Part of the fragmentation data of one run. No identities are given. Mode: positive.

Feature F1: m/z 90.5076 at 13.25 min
89.002;16
88.005;100
83.998;4
79.002;16

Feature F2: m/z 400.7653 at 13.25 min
391.255;7
390.764;12
390.257;40
389.757;24
389.256;56
387.762;5
381.250;12
380.752;16
380.252;32
379.261;4
378.760;20
372.749;4
372.249;8
371.748;9
371.246;35
294.161;7
264.266;6
258.007;5
190.011;5
185.078;5
184.074;100
93.071;4

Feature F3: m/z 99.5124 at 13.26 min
98.005;26
97.083;6
97.009;100
94.001;5
93.002;8
92.986;7
92.947;4
89.003;7
88.004;80
83.996;7
79.995;12
78.999;12

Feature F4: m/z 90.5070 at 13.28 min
89.004;7
88.033;5
88.004;100
79.000;30

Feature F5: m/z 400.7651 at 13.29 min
391.251;7
390.751;9
390.258;37
389.758;33
389.255;81
388.256;7
381.254;13
380.754;12
380.252;34
378.754;16
372.245;11
371.755;9
371.248;29
302.155;8
295.150;8
294.163;9
293.150;10
264.270;12
258.007;10
194.022;8
184.074;100
86.096;8

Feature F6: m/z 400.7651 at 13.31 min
391.255;7
390.755;15
390.258;37
389.756;15
389.258;54
388.252;6
382.245;8
381.748;12
381.250;9
380.757;8
380.249;31
379.754;5
379.262;7
378.748;8
372.752;7
372.243;15
371.749;17
371.245;29
256.004;9
185.073;7
184.073;100
79.054;7

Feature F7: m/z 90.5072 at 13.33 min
89.003;10
88.004;100
87.004;67
83.999;11
82.996;7
79.017;5
78.999;19
78.000;11

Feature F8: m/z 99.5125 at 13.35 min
98.006;16
97.010;100
96.009;64
90.946;26
88.007;58
87.004;55
83.998;16
77.999;14
74.936;11

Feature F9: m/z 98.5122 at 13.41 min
97.011;11
96.009;27
95.010;16
88.004;42
87.006;100
86.008;11
84.002;16
78.999;16
77.998;66
74.999;7

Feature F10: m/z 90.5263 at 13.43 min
88.004;17
87.004;100
77.999;11

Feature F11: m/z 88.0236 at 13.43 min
86.006;98
82.998;19
81.996;13
79.996;17
77.999;100

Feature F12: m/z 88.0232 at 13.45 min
86.008;70
85.006;18
82.002;43
77.999;100

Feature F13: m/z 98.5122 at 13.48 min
97.009;12
96.009;44
87.004;100
81.035;5
79.000;5
77.997;6

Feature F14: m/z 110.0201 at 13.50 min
99.013;41
98.014;7
96.010;31
90.008;8
87.004;100
86.006;11
82.998;7
77.999;23
77.004;5

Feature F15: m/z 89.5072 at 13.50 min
87.004;100
86.007;7
77.999;18

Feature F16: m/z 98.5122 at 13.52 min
97.012;10
96.010;59
90.949;12
88.006;7
87.004;100
86.008;8
82.999;10
78.000;22

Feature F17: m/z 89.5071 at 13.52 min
87.004;100
86.007;12
77.999;27

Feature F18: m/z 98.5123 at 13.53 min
96.010;30
95.013;7
88.006;9
87.004;100
77.999;14

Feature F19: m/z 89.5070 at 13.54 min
87.004;100
86.007;9
82.997;4
77.999;20

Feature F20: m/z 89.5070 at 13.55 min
87.004;100
86.007;12
78.000;19

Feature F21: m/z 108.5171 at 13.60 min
99.948;11
96.009;34
95.012;4
90.948;4
87.004;100
86.006;19
82.996;6
77.999;32
77.001;6

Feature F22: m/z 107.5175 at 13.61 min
99.947;43
98.017;43
97.975;14
97.954;90
95.012;84
86.006;100
85.984;29
84.015;28
77.000;53

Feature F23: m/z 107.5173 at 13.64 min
104.022;46
98.059;44
97.965;32
96.003;36
95.012;100
93.019;44
89.008;44
86.007;86
85.026;26
82.001;64
80.996;47

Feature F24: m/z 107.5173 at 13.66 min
104.018;23
95.012;18
92.028;20
88.951;11
87.002;50
86.007;100
81.999;26
77.001;28

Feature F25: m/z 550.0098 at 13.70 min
541.343;5
540.525;5
538.493;9
527.992;11
527.501;12
526.994;100
525.984;7
497.896;5
478.913;5
465.145;4
463.096;4
442.530;6
421.371;6
399.683;5
391.018;5
358.741;5
354.978;7
350.298;5
332.331;7
133.974;14
116.960;7
115.960;13

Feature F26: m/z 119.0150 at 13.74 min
117.013;16
113.956;9
110.976;11
109.036;16
109.010;15
108.114;16
108.015;100
107.998;18
107.858;9
107.042;16
99.011;17
96.010;39
90.899;10
89.966;11

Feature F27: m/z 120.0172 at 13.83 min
118.027;24
117.958;9
117.014;44
116.977;16
114.977;6
114.955;11
113.963;31
112.979;26
111.970;16
109.018;17
108.015;100
106.964;12
99.960;7
99.013;28
98.007;10
97.017;9
96.011;25

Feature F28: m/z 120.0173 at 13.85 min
117.046;4
117.017;12
113.965;23
113.941;7
112.982;20
111.969;15
110.012;9
108.038;7
108.015;100
107.944;6
99.966;8
99.047;6
99.011;20
97.950;5
97.013;8
90.959;5
90.903;7

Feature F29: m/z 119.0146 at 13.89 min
117.038;12
117.013;11
113.963;33
112.978;8
109.010;10
108.958;8
108.014;100
107.018;11
105.145;6
104.939;6
104.894;6
102.924;7
100.945;11
100.933;6
76.935;8

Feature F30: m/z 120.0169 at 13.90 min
117.016;12
114.968;6
113.965;29
112.978;21
111.967;16
109.018;23
108.015;100
99.043;6
97.951;6
86.978;7
79.994;9

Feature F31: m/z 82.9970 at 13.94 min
82.620;100

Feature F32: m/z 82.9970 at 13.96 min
81.015;91
78.499;100
77.997;88

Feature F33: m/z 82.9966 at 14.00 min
80.431;8
79.516;28
79.017;17
77.999;100

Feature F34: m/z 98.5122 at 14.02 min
97.011;10
96.009;57
87.004;100
86.004;6
77.998;11

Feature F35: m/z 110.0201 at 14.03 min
99.948;6
99.014;31
98.013;8
96.010;26
87.004;100
86.007;8
82.997;8
77.999;29

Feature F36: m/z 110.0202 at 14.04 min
110.021;5
108.020;10
99.947;8
99.012;46
98.015;17
97.009;5
96.010;41
90.008;5
88.005;6
87.004;100
86.007;8
82.996;10
77.999;40

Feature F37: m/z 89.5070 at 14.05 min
87.004;100
86.007;7
77.999;18

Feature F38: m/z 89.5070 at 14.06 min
87.004;100
86.006;10
77.999;19

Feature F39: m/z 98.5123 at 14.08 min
96.010;42
95.013;12
90.947;11
87.004;100
86.006;11
82.997;10
78.000;23

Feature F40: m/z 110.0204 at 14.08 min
110.020;5
99.014;35
98.014;12
96.009;33
87.004;100
86.004;8
82.997;8
78.000;36

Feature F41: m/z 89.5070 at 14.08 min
87.004;100
86.006;9
77.999;18
77.001;9

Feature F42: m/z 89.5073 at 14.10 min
87.005;100
86.007;11
77.999;19

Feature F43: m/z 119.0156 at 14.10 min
113.967;49
112.979;15
109.003;19
108.016;100
99.005;23
94.947;55
90.905;21
88.006;19
76.930;22

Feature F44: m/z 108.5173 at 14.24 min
106.012;7
99.950;5
97.002;7
96.011;17
87.004;100
86.005;8
82.995;24
77.997;34

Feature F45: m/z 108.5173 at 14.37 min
99.949;24
96.008;30
87.004;100
77.998;21

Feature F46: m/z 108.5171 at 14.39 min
99.956;19
98.014;76
97.936;28
95.013;27
90.948;42
87.005;100
85.997;24
82.995;31

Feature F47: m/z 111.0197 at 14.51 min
109.015;7
100.013;8
99.948;8
99.039;7
99.012;38
98.867;7
97.007;8
96.009;39
90.009;8
87.004;100
84.015;12
82.998;18
80.006;12
78.000;37

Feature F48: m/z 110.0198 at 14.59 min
110.019;21
104.015;14
100.945;32
96.010;19
95.986;20
95.011;20
87.004;100
81.032;17
77.999;48

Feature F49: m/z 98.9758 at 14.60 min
98.975;100
96.011;11
95.995;10
89.012;9
87.005;25
77.996;19

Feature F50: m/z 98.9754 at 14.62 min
98.975;100
96.008;11
91.998;10
87.005;18

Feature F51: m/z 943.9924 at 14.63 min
943.994;100
873.427;8
838.332;10
811.725;12
777.472;12
775.181;10
734.875;11
704.781;11
703.650;9
671.892;9
652.039;18
626.817;10
618.650;9
611.735;8
597.840;11
596.739;13
582.660;11
546.601;10
545.641;12
507.712;9
408.678;10
135.003;12

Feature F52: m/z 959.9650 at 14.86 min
959.969;100
957.980;11
950.864;10
948.380;16
922.006;27
852.912;11
830.775;9
830.569;9
799.167;13
722.376;9
721.245;15
703.978;9
693.327;12
683.640;9
675.713;11
641.322;10
583.679;12
570.863;9
499.777;10
231.112;11
135.003;15
82.941;10

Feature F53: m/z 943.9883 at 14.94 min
943.990;100
922.474;5
909.345;5
840.191;5
822.714;6
805.364;8
802.348;13
784.339;5
780.210;9
775.900;7
768.363;8
760.688;8
754.890;9
725.864;7
698.127;5
609.668;5
572.714;7
565.597;6
472.268;11
460.909;6
440.460;7
430.477;8

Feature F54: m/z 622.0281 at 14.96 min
622.031;100
561.954;11
540.009;15
428.816;12
415.852;12
352.022;11
340.828;15
328.871;16
311.946;16
291.943;12
288.932;11
283.029;15
275.293;15
261.896;12
251.917;11
248.959;13
247.931;13
246.921;13
223.937;11
210.920;22
183.955;12
119.000;11

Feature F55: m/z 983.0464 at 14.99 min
946.055;7
923.029;19
922.011;100
868.518;6
835.771;6
824.172;6
817.858;7
809.299;6
790.973;6
789.987;22
789.924;10
787.251;7
778.226;8
769.963;7
755.249;6
726.396;6
717.883;8
690.697;7
677.958;10
659.241;6
363.913;7
245.943;9

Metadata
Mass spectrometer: maXis
Run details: run type: pooled QC
Title: CalTech murine model autism study
MassIVE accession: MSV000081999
